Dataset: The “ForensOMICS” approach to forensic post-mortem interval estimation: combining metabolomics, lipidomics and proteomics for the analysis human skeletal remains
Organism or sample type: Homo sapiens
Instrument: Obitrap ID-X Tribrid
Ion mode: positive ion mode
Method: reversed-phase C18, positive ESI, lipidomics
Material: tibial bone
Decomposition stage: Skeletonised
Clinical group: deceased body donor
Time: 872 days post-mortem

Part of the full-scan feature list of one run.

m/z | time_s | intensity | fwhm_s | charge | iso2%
888.110 | 17 | 6.9e5 | 4 | - | -
923.637 | 22 | 8.8e5 | 5 | - | -
717.522 | 22 | 7.5e5 | 3 | 2 | -
887.608 | 22 | 7.4e5 | 11 | - | -
837.089 | 22 | 6.7e5 | 5 | - | -
621.393 | 22 | 6.5e5 | 5 | 1 | -
946.152 | 22 | 6.0e5 | 5 | - | -
859.103 | 22 | 5.7e5 | 5 | - | -
775.484 | 24 | 7.2e5 | 5 | 2 | -
844.586 | 24 | 7.0e5 | 6 | - | -
1140.817 | 24 | 6.6e5 | 5 | - | -
753.973 | 24 | 6.2e5 | 6 | - | -
909.622 | 24 | 6.2e5 | 6 | 1 | -
1184.844 | 24 | 6.1e5 | 6 | - | -
731.960 | 28 | 7.2e5 | 4 | - | -
552.352 | 30 | 9.1e5 | 4 | - | -
466.411 | 32 | 6.6e5 | 6 | - | -
901.625 | 33 | 1.0e6 | 4 | - | -
949.722 | 33 | 6.2e5 | 11 | - | -
992.744 | 40 | 1.9e6 | 6 | 1 | 21
1168.848 | 40 | 1.7e6 | 3 | 1 | 22
1124.822 | 40 | 1.6e6 | 7 | 1 | 29
832.635 | 40 | 1.0e6 | 8 | - | -
1140.817 | 40 | 1.0e6 | 4 | 1 | -
1081.799 | 40 | 1.0e6 | 8 | - | -
920.687 | 40 | 1.0e6 | 14 | - | -
1053.768 | 40 | 7.2e5 | 6 | - | -
1184.843 | 40 | 7.1e5 | 5 | - | -
967.662 | 40 | 6.3e5 | 3 | - | -
1009.742 | 40 | 6.2e5 | 6 | - | -
1097.795 | 40 | 6.0e5 | 4 | - | -
593.088 | 44 | 8.9e5 | 16 | - | -
1037.774 | 44 | 7.9e5 | 16 | - | -
627.102 | 44 | 6.0e5 | 4 | - | -
680.806 | 44 | 5.8e5 | 6 | - | -
519.043 | 47 | 1.0e6 | 12 | - | -
680.473 | 47 | 7.0e5 | 4 | - | -
1080.797 | 51 | 1.6e6 | 8 | - | -
612.761 | 63 | 8.3e5 | 5 | - | -
879.611 | 66 | 1.9e6 | 3 | - | -
1036.771 | 66 | 1.8e6 | 2 | 1 | 22
844.084 | 66 | 1.6e6 | 2 | - | -
1124.823 | 66 | 1.4e6 | 2 | - | -
923.638 | 66 | 1.1e6 | 2 | 1 | -
887.609 | 66 | 1.1e6 | 2 | 1 | -
571.460 | 66 | 1.1e6 | 2 | - | -
422.385 | 66 | 1.1e6 | 2 | 1 | -
378.359 | 66 | 1.0e6 | 2 | 1 | -
920.687 | 66 | 1.0e6 | 2 | 1 | -
949.722 | 66 | 1.0e6 | 2 | 1 | -
1052.766 | 66 | 9.7e5 | 3 | - | -
946.153 | 66 | 9.3e5 | 2 | - | -
815.077 | 66 | 9.2e5 | 2 | - | -
1096.792 | 66 | 9.0e5 | 2 | - | -
695.511 | 66 | 8.7e5 | 2 | 2 | -
717.522 | 66 | 8.3e5 | 2 | 1 | -
797.497 | 66 | 8.0e5 | 2 | 1 | -
466.411 | 66 | 8.0e5 | 2 | - | -
703.539 | 66 | 7.8e5 | 2 | - | -
673.496 | 66 | 7.8e5 | 3 | - | -
665.797 | 66 | 7.7e5 | 2 | - | -
510.437 | 66 | 7.7e5 | 2 | 1 | -
598.086 | 66 | 7.7e5 | 4 | - | -
629.469 | 66 | 7.4e5 | 2 | - | -
909.623 | 66 | 7.4e5 | 2 | - | -
585.443 | 66 | 7.1e5 | 2 | - | -
672.489 | 66 | 6.8e5 | 2 | - | -
1009.743 | 66 | 6.6e5 | 2 | - | -
469.393 | 66 | 6.5e5 | 2 | - | -
739.536 | 66 | 6.3e5 | 2 | - | -
779.049 | 66 | 6.1e5 | 5 | - | -
583.744 | 66 | 6.1e5 | 2 | - | -
968.165 | 66 | 5.8e5 | 2 | - | -
570.421 | 66 | 5.8e5 | 3 | - | -
594.445 | 78 | 2.7e6 | 4 | - | -
879.611 | 78 | 2.7e6 | 2 | 2 | -
948.718 | 78 | 2.2e6 | 3 | 1 | -
844.084 | 78 | 2.1e6 | 2 | - | -
904.692 | 78 | 2.1e6 | 5 | - | -
860.666 | 78 | 2.0e6 | 5 | 1 | -
746.562 | 78 | 2.0e6 | 5 | 1 | -
772.613 | 78 | 1.9e6 | 2 | 1 | -
749.038 | 78 | 1.7e6 | 4 | - | -
816.640 | 78 | 1.7e6 | 5 | 1 | -
901.624 | 78 | 1.6e6 | 5 | 2 | -
771.051 | 78 | 1.6e6 | 4 | - | -
688.520 | 78 | 1.5e6 | 4 | - | -
1168.848 | 78 | 1.4e6 | 5 | 1 | -
732.547 | 78 | 1.4e6 | 3 | 1 | -
876.660 | 78 | 1.4e6 | 4 | - | -
1096.791 | 78 | 1.4e6 | 2 | 1 | -
615.486 | 78 | 1.3e6 | 3 | - | -
553.725 | 78 | 1.2e6 | 11 | - | -
687.432 | 78 | 1.2e6 | 3 | 2 | -
834.614 | 78 | 1.2e6 | 4 | - | -
1008.739 | 78 | 1.2e6 | 5 | - | -
865.595 | 78 | 1.1e6 | 5 | 2 | -
964.714 | 78 | 1.1e6 | 5 | 1 | -
728.588 | 78 | 1.1e6 | 5 | 1 | -
709.445 | 78 | 1.1e6 | 5 | 2 | -
